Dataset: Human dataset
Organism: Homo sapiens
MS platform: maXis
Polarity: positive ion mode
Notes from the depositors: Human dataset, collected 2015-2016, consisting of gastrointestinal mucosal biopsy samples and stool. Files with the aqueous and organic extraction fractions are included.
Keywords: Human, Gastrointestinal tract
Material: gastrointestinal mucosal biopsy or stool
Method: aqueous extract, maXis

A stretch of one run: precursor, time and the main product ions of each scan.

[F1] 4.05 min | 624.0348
393.9705 4
413.9768 3
455.9888 3
475.9913 5
477.9877 7
540.0059 15
558.0184 5
622.0292 100
624.0289 3

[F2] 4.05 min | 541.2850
110.0702 44
130.0929 27
141.0665 34
159.0750 58
186.0866 27
187.0676 100
201.1248 28
209.1037 61
214.1521 27
216.0970 33
255.1429 57
258.1058 63
287.1341 35
496.2990 29

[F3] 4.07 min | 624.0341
393.9720 5
413.9777 3
455.9892 4
475.9941 4
477.9885 6
540.0063 15
558.0170 5
622.0300 100
624.0348 3

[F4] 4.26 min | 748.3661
115.0837 8
155.0804 8
172.1036 15
185.0882 11
197.1250 7
203.0987 100
204.1037 16
226.1133 17
283.1334 14
318.1226 10
396.2141 10
507.2425 7
564.2670 15
730.3696 8

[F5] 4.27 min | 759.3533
172.1068 28
203.0986 100
340.1039 28
342.1622 31
396.2128 39
445.2121 46
445.7140 29
459.2069 45
459.7094 30
515.7419 42
564.2509 55
586.2504 29
658.3109 56
658.8162 40

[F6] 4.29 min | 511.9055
110.0718 63
115.0839 49
127.0883 61
129.1023 100
155.0817 46
172.1110 51
187.1099 38
226.1552 36
249.1117 47
264.1013 34
269.1589 37
280.1517 40
396.2225 57
453.2026 56

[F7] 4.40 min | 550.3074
110.0723 67
120.0819 63
129.1020 100
132.1010 61
159.0739 34
186.0936 35
187.1072 62
191.0810 37
201.0892 34
201.1247 41
213.0892 59
226.1139 38
284.1325 41
427.1902 34

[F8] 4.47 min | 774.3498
110.0701 21
129.1028 22
158.0443 25
187.1057 22
231.0607 43
273.0721 24
342.0868 17
344.1472 15
388.0981 100
389.1062 18
473.1872 50
501.1818 47
502.1787 18
572.2164 47

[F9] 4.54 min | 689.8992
129.1020 27
136.0769 24
141.1023 31
169.0970 100
185.0840 16
201.1223 20
229.1186 81
230.1193 16
242.1861 17
268.1662 21
397.2139 28
514.2855 46
517.3135 18
517.7977 16

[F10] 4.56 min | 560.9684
104.0531 29
120.0811 31
129.1021 40
146.0623 31
187.1056 31
188.0708 100
189.0734 31
213.0879 66
226.1510 33
240.1319 38
284.1287 30
350.2184 32
451.2613 30
452.2650 35

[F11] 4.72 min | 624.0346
393.9700 4
455.9886 4
475.9934 4
477.9875 7
540.0057 14
558.0144 4
622.0286 100

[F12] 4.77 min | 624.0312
393.9714 5
455.9876 4
475.9945 4
477.9895 6
540.0063 17
558.0166 6
622.0294 100

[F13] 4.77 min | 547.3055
110.0717 54
127.0879 26
129.1017 63
155.0826 27
159.0905 79
166.0621 56
170.0576 29
186.1243 38
201.1215 54
213.0880 67
220.1102 36
229.1183 35
237.1335 100
350.2153 29

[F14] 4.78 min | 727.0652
129.1015 68
159.0905 53
166.0620 28
186.1230 45
199.1068 29
213.0874 28
214.1171 28
232.1258 31
237.1369 100
240.1371 35
343.1994 29
350.2259 67
372.2019 49
471.2726 43

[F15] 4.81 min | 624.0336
393.9713 3
415.9754 4
455.9886 3
475.9941 4
477.9893 7
540.0054 18
558.0156 6
622.0300 100

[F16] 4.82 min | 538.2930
120.0807 17
129.1024 21
133.0875 12
136.0616 13
159.0942 10
174.1369 9
183.1506 9
213.0832 10
221.1355 9
226.1541 18
229.1195 10
252.0906 10
471.3103 9
538.2995 100

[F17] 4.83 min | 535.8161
120.0831 46
129.1033 100
133.0845 40
144.0775 64
155.0815 31
160.0894 48
166.0896 41
171.1100 40
177.1118 37
185.0935 37
187.1111 51
213.0838 42
427.1804 66
472.1780 32

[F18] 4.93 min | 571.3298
104.0562 26
110.0702 38
124.0837 33
133.0853 100
144.0767 59
177.1120 86
178.1149 24
185.0927 35
188.1042 40
191.0858 23
213.0888 49
221.1385 35
226.1554 37
314.1632 25

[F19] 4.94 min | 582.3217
110.0717 9
120.0809 8
129.1037 12
133.0887 8
144.0790 8
177.1131 9
188.1031 8
213.0883 7
226.1526 10
240.1197 8
375.2009 8
436.2353 7
579.8138 13
582.3215 100

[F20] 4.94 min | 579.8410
110.0727 27
129.1018 26
133.0835 100
136.0739 36
144.0771 53
159.0926 38
166.0900 58
177.1138 82
213.1225 27
227.0995 22
237.1266 24
277.0960 22
509.2885 23
513.2652 32

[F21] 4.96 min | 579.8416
110.0727 45
117.0908 38
122.0633 30
124.0806 30
129.1038 100
130.1087 32
132.1002 32
133.0843 58
137.0741 29
144.0756 45
177.1105 48
209.1080 31
213.0878 40
221.1396 30

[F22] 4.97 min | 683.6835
104.0576 35
110.0699 33
120.0824 60
129.1018 100
171.1136 62
191.1169 34
192.1236 28
207.1156 41
213.0903 35
226.1540 64
242.1498 55
278.1400 29
320.1591 63
622.0275 29

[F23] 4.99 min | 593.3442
102.0664 18
129.1044 16
131.0708 16
133.0846 100
136.0774 28
144.0778 71
155.1064 13
159.0938 14
166.0885 19
175.0975 16
177.1120 74
221.1401 19
243.1446 13
481.2687 19

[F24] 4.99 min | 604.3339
120.0798 5
129.1037 5
133.0858 10
155.0766 5
166.0904 7
177.1105 12
187.1063 6
223.1099 4
224.1295 5
441.1889 4
601.3146 5
601.3271 5
601.8297 5
604.3355 100

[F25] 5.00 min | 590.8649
102.0703 29
120.0832 25
129.1034 24
130.1078 19
133.0860 100
136.0729 16
144.0748 24
159.0940 21
166.0909 26
177.1132 72
179.1165 16
221.1413 18
283.1714 16
419.2232 17

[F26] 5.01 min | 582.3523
102.0695 81
120.0791 25
124.0786 27
129.1030 50
133.0853 100
146.0954 25
155.0964 24
159.0983 26
177.1161 34
183.1090 19
226.1589 20
243.1332 19
386.2313 24
424.1881 30

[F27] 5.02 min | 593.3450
110.0693 16
120.0825 19
129.1018 21
133.0857 100
136.0782 20
166.0909 23
177.1133 35
187.1085 15
188.1003 23
213.0884 27
231.1034 14
265.1266 17
294.1205 16
312.1104 16

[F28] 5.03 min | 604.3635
102.0669 65
117.0894 15
120.0790 12
124.0794 28
129.0992 27
133.0865 100
146.0950 27
155.0982 30
164.1030 14
177.1112 27
201.1228 17
267.1062 13
324.1319 15
492.1872 21

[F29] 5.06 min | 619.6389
201.1250 44
229.1180 21
256.1437 17
284.1415 12
331.9541 12
393.9739 27
413.9799 27
415.9753 14
455.9905 21
475.9964 25
477.9907 51
540.0084 100
541.0062 12
558.0197 33

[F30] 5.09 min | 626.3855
102.0684 12
110.0729 7
124.0834 22
129.1046 12
133.0881 46
146.0972 14
155.1040 9
177.1142 25
478.0038 6
539.9988 6
541.0116 15
559.0254 7
623.0412 100
624.0393 33

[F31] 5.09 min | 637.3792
102.0684 19
110.0716 16
120.0816 14
129.1042 18
133.0882 100
136.0769 15
144.0774 41
166.0898 23
177.1137 70
178.1146 17
188.1103 15
201.1216 14
221.1412 16
309.1996 14

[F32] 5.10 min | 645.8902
102.0663 19
129.1047 24
133.0876 73
144.0784 59
155.0846 16
166.0906 37
177.1152 100
185.1043 22
188.1042 18
210.1230 17
221.1404 18
284.1451 17
523.2897 16
644.0188 23

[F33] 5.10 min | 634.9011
102.0694 19
110.0724 16
120.0836 16
124.0838 29
129.1042 22
133.0877 100
144.0774 27
159.1095 14
175.1010 14
177.1151 47
188.1102 16
201.1234 25
221.1454 15
287.1564 15

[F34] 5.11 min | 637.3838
110.0714 18
120.0834 24
122.0634 16
129.1034 37
133.0893 100
144.0774 25
173.0973 17
177.1156 56
183.1159 16
185.0966 17
188.1123 20
221.1433 21
226.1621 22
242.1476 16

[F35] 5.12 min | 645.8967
102.0700 28
120.0838 17
124.0825 18
129.1047 29
133.0887 100
146.0968 23
155.1021 20
177.1168 70
188.1114 23
196.0919 15
201.1282 24
213.0907 17
226.1607 16
644.0257 20

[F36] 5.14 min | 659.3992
102.0712 21
120.0818 33
129.1049 32
133.0886 81
136.0811 17
144.0809 66
155.1042 21
166.0956 76
177.1153 100
188.1077 18
210.1205 20
221.1435 47
226.1553 25
569.3298 22

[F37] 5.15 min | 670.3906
129.1066 10
133.0896 14
144.0815 9
166.0941 7
177.1188 14
185.0949 5
188.1137 5
201.1248 6
213.0874 6
226.1589 8
622.0433 10
667.3972 6
667.8805 6
670.3915 100

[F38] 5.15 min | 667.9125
129.1042 41
133.0889 91
134.0921 23
144.0813 100
166.0928 57
177.1167 50
188.1059 34
199.1224 26
201.1251 32
208.1756 24
221.1442 37
226.1609 32
622.0446 90
623.0340 21

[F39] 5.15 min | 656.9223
102.0682 15
110.0750 16
120.0845 11
124.0815 33
129.1068 24
133.0900 100
146.0974 13
155.1061 14
166.0974 25
177.1170 50
183.1178 13
221.1454 14
270.1221 12
639.3901 12

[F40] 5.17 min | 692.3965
120.0823 5
129.1018 3
133.0878 12
144.0792 21
166.0954 13
177.1172 9
185.1296 4
188.1061 4
210.1219 3
213.0879 4
221.1414 4
309.2019 4
689.3887 5
692.3973 100

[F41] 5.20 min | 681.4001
120.0825 20
127.0851 21
131.0692 21
133.0873 100
144.0779 65
152.0576 20
157.0842 23
166.0898 33
169.1005 21
177.1129 82
188.1050 31
221.1390 28
226.1551 32
622.0451 22

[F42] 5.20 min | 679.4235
102.0649 30
110.0719 19
120.0809 34
129.1034 31
133.0878 100
134.0900 23
136.0776 23
144.0826 19
146.0913 25
177.1128 54
201.1250 19
213.0870 29
221.1423 35
227.1042 23

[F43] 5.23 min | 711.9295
102.0577 16
120.0822 21
129.1034 58
133.0869 100
136.0779 28
144.0791 68
149.0792 17
155.1008 18
166.0916 46
177.1134 71
188.1039 21
210.1181 17
221.1394 27
232.1256 20

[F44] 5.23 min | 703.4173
110.0721 17
129.1040 36
133.0883 100
134.0901 18
144.0777 43
155.1010 22
166.0915 23
175.0973 19
177.1147 86
188.1071 31
221.1423 30
222.1403 17
227.1049 24
373.1923 19

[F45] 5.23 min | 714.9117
120.0827 18
129.1022 64
133.0893 21
136.0780 22
144.0800 22
187.1452 20
201.1266 14
215.1404 14
240.1353 15
260.1065 28
373.1942 21
661.4077 13
661.9089 14
714.9080 100

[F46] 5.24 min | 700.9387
102.0666 28
110.0745 27
124.0830 33
129.1040 60
131.0777 25
133.0879 100
144.0772 28
155.1013 22
173.1308 30
177.1134 89
178.1155 25
221.1452 55
231.0961 23
297.1648 23

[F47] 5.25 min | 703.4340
110.0767 64
129.1075 100
133.0920 62
136.0814 71
144.0880 25
177.1198 42
186.1305 38
187.1534 50
201.1323 28
240.1459 33
244.1021 26
260.1163 48
373.2005 30
669.4264 33

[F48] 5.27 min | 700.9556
102.0696 45
104.0556 37
110.0747 43
120.0856 47
129.1071 100
133.0915 43
136.0788 45
155.1028 35
177.1207 51
187.0750 37
215.1478 49
226.1702 46
260.1163 55
669.4473 43

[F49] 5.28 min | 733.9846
104.0590 18
120.0887 32
129.1112 41
130.1146 22
133.0962 100
136.0840 41
144.0862 53
166.1023 34
172.1288 25
177.1227 53
188.1152 42
217.1510 24
230.1342 20
242.1358 18

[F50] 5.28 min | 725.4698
102.0629 27
104.0590 32
110.0783 33
120.0873 44
129.1113 79
133.0950 83
136.0840 32
144.0864 28
177.1233 100
187.1575 22
188.1172 24
201.1006 27
221.1506 36
226.1323 22

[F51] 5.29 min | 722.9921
117.0973 31
120.0871 34
129.1106 77
133.0941 100
136.0829 47
144.0859 36
166.1014 45
177.1237 46
199.1364 41
226.1668 35
229.1363 35
260.1241 33
315.1925 33
657.4199 32

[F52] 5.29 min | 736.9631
124.0891 10
129.1096 20
133.0949 37
136.0846 12
144.0872 18
157.1099 11
166.1016 22
167.0918 11
172.1286 20
177.1250 33
188.1163 13
217.1501 29
221.1507 13
736.9642 100

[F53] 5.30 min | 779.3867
104.0599 24
110.0777 20
129.1103 100
136.0847 34
149.0838 29
186.1348 19
187.1553 47
201.1365 29
215.1542 25
260.1225 61
300.1390 20
373.2137 21
661.4506 16
725.9759 17

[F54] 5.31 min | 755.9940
120.0894 20
129.1111 23
133.0941 90
144.0854 63
166.1003 32
177.1234 100
183.1280 21
188.1172 20
201.1325 19
210.1294 22
221.1517 30
232.1416 26
265.1823 16
746.4969 17

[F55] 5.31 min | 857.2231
104.0594 27
129.1107 100
136.0846 25
149.0833 36
157.1074 25
187.1551 53
215.1533 48
243.0966 31
260.1229 99
282.1282 23
373.2123 37
401.1931 25
725.9724 29
790.0231 28

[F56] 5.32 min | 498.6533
102.0731 47
124.0881 48
133.0940 100
144.0865 42
146.1019 19
166.1012 18
175.1019 16
177.1227 58
188.1131 17
190.1302 15
221.1491 32
393.2334 16
481.2897 25
482.2894 15

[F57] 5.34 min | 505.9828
89.0624 11
102.0729 64
113.0639 8
120.0813 8
124.0857 41
131.0749 9
133.0919 100
134.0947 8
144.0849 24
146.0996 15
174.0789 12
175.1030 9
177.1210 57
232.1389 12

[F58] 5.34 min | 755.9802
102.0715 49
110.0781 50
120.0862 28
121.0919 25
124.0866 32
129.1083 32
133.0914 100
144.0841 64
155.1093 29
166.0987 29
177.1212 62
185.1018 22
188.1118 34
226.1636 24

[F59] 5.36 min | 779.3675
102.0593 31
104.0574 40
110.0775 41
120.0853 31
129.1075 100
136.0819 33
149.0805 33
186.1325 35
187.1526 40
201.1320 24
215.1477 38
243.0912 25
260.1175 85
373.2050 31

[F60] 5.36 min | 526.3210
124.0850 21
133.0914 100
137.0690 23
138.0395 18
144.0830 51
152.0682 19
166.0978 40
177.1198 54
188.1140 24
196.0964 29
207.0601 24
210.1252 22
233.0825 24
277.1060 22

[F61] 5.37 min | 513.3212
102.0726 73
117.0944 28
124.0847 28
129.1059 38
133.0902 100
144.0832 61
146.1032 60
155.1037 28
166.0983 53
177.1189 81
188.1124 29
190.1305 33
243.1292 27
435.2362 31

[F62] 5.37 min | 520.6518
102.0717 31
111.0745 8
117.0984 8
124.0857 21
133.0910 100
134.0944 8
137.0672 9
139.0536 9
144.0836 13
146.1006 16
155.1061 14
177.1210 35
221.1461 9
277.1063 8

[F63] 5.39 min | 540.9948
133.0906 100
137.0607 18
144.0820 82
152.0698 21
166.0966 39
174.0780 20
177.1195 69
188.1097 33
196.0946 20
210.1275 16
218.1070 21
221.1468 24
463.2655 16
525.3028 16

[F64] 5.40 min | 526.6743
102.0725 41
111.0776 9
120.0827 10
124.0859 19
133.0907 100
134.0942 9
144.0827 29
146.0970 23
177.1180 38
178.1168 10
221.1466 11
305.1545 12
393.2290 16
435.2410 9

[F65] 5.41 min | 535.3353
102.0712 71
111.0756 14
115.0803 10
124.0849 35
133.0904 100
134.0946 13
144.0820 33
146.0983 18
155.1023 14
166.0939 14
177.1179 81
178.1189 17
221.1451 16
232.1364 12

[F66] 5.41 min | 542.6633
102.0711 22
124.0840 23
133.0913 100
144.0834 35
146.0980 20
155.1049 16
166.0988 17
177.1179 48
221.1439 20
251.0887 11
349.1893 12
481.2732 14
540.6431 11
540.9804 14

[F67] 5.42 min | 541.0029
102.0702 29
124.0844 19
133.0906 100
144.0814 43
146.0984 25
166.0946 16
177.1185 51
188.1093 11
221.1461 19
287.1499 13
393.2230 14
437.2535 15
463.2715 10
481.2771 18

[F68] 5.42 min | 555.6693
133.0901 97
137.0658 23
144.0823 100
152.0612 18
166.0962 73
177.1187 81
188.1108 40
196.0889 22
210.1240 40
218.1060 27
221.1447 37
240.1187 34
284.1461 17
309.2053 17

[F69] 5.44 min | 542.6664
102.0704 56
124.0856 22
131.0770 14
133.0897 100
134.0957 41
144.0798 29
146.0976 48
155.1039 21
166.0961 24
177.1172 67
221.1496 31
305.1603 17
437.2398 18
540.6404 28

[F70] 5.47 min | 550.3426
53.0743 7
102.0701 26
124.0845 39
133.0885 100
134.0921 9
144.0798 10
146.0960 19
155.1032 18
166.0929 18
175.1008 7
177.1174 32
178.1210 9
188.1091 11
221.1420 8

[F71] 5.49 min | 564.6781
102.0689 58
113.0626 12
124.0826 29
129.1045 8
131.0633 15
133.0878 100
134.0900 11
144.0778 11
146.0961 29
155.0998 27
166.0889 15
177.1151 49
199.0953 9
221.1435 12

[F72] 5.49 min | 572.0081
102.0704 18
124.0825 23
131.0722 11
133.0878 100
144.0800 39
146.0955 18
155.1000 15
166.0921 16
177.1142 28
188.1073 11
221.1415 20
349.1883 10
525.2987 9
569.9816 8

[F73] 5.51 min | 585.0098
124.0825 25
130.0652 16
133.0881 100
144.0786 53
146.0943 55
155.1024 21
160.0514 16
166.0911 42
177.1152 59
178.1165 28
188.1050 29
199.0993 16
221.1440 34
232.1339 18

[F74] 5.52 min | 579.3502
102.0681 22
120.0795 10
124.0815 26
133.0871 100
134.0907 13
144.0773 24
146.0940 26
155.0978 17
166.0898 11
177.1138 63
188.1076 14
210.1225 10
221.1370 15
232.1324 11

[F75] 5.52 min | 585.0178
102.0685 52
124.0821 51
133.0865 100
134.0904 13
144.0784 34
146.0935 29
166.0913 36
177.1137 61
178.1189 16
199.0950 16
221.1374 25
305.1664 18
481.2602 22
525.2925 15

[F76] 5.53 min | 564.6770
102.0680 33
111.0722 14
124.0811 31
126.0470 14
133.0877 100
134.0891 18
136.0703 15
144.0784 13
146.0945 17
177.1150 39
205.0799 13
321.1344 13
435.2390 14
548.2876 14

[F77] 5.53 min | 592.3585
124.0824 18
133.0870 100
144.0786 45
146.0911 25
166.0919 25
177.1128 65
178.1155 20
188.1027 19
196.0872 18
221.1402 21
328.1717 13
349.1828 15
435.2166 13
481.2667 22

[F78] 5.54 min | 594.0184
102.0683 39
120.0801 9
124.0806 20
131.0646 9
133.0853 100
134.0884 9
144.0759 19
146.0929 21
155.1008 12
166.0888 22
177.1122 45
188.1013 10
221.1384 11
419.2232 8

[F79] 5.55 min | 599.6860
102.0667 55
117.0891 16
124.0803 48
133.0859 82
134.0908 26
144.0771 34
146.0954 17
155.0977 43
166.0849 38
177.1115 100
178.1128 17
188.1046 22
419.2307 16
525.2694 20

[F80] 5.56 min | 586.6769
102.0684 48
117.0882 19
124.0809 46
133.0861 100
136.0844 19
144.0785 39
155.0989 29
166.0925 21
177.1125 68
184.0644 18
209.1055 24
309.1894 17
449.1467 22
584.6704 20

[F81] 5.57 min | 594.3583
97.1283 14
102.0667 99
111.0704 26
124.0806 32
129.1000 14
133.0850 100
146.0937 33
155.0999 16
166.0865 17
177.1102 85
199.1312 15
221.1428 17
381.1466 14
481.2622 13

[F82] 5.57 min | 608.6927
102.0685 57
124.0797 50
133.0857 100
134.0890 16
144.0777 34
146.0951 19
155.0967 27
166.0920 29
177.1124 84
188.1016 12
199.1191 14
221.1418 19
265.1636 16
393.2123 15

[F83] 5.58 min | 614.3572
102.0688 40
110.0720 20
124.0807 40
133.0851 100
144.0792 56
155.0988 21
159.1010 16
166.0904 28
177.1131 59
188.1064 21
210.1150 14
212.1322 17
216.1404 14
525.2820 15

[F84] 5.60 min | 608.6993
102.0662 57
111.0745 11
124.0799 33
129.1043 14
133.0851 100
136.0706 14
144.0775 16
146.0941 28
155.1002 16
159.0949 19
166.0869 14
175.0891 12
177.1124 54
526.2900 12

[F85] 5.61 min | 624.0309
393.9723 5
415.9704 3
455.9876 3
475.9902 4
477.9870 6
540.0048 16
558.0162 6
622.0283 100

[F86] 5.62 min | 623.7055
393.9686 4
413.9738 3
475.9898 4
477.9865 7
540.0037 16
558.0137 6
622.0254 100

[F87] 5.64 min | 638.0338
102.0676 15
110.0689 18
120.0824 12
124.0815 30
133.0849 100
134.0894 19
143.1148 12
144.0773 15
146.0908 14
155.0977 36
166.0867 28
175.0956 12
177.1112 33
240.1375 18

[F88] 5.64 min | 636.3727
102.0682 37
124.0823 34
129.1023 17
130.0672 17
133.0856 100
144.0756 29
146.0958 19
166.0882 35
177.1116 78
210.0949 17
217.0962 20
283.1684 23
313.2257 18
406.1608 19

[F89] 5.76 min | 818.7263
102.0531 43
110.0698 52
120.0796 100
129.1040 59
136.0762 66
159.0888 42
167.0827 43
169.1321 55
171.1119 57
185.0910 42
227.0998 48
300.1542 44
318.1646 56
365.2054 41

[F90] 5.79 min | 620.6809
289.9419 7
331.9531 9
351.9594 10
352.9443 8
353.9529 7
393.9700 36
413.9749 14
415.9708 15
455.9868 22
475.9926 30
477.9872 49
540.0058 100
541.0068 13
558.0146 29

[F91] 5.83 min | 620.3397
269.9359 10
287.9494 10
289.9441 9
331.9550 16
351.9609 15
393.9694 31
413.9772 14
415.9727 14
455.9880 22
475.9936 21
477.9915 49
540.0063 100
541.0130 14
558.0176 35
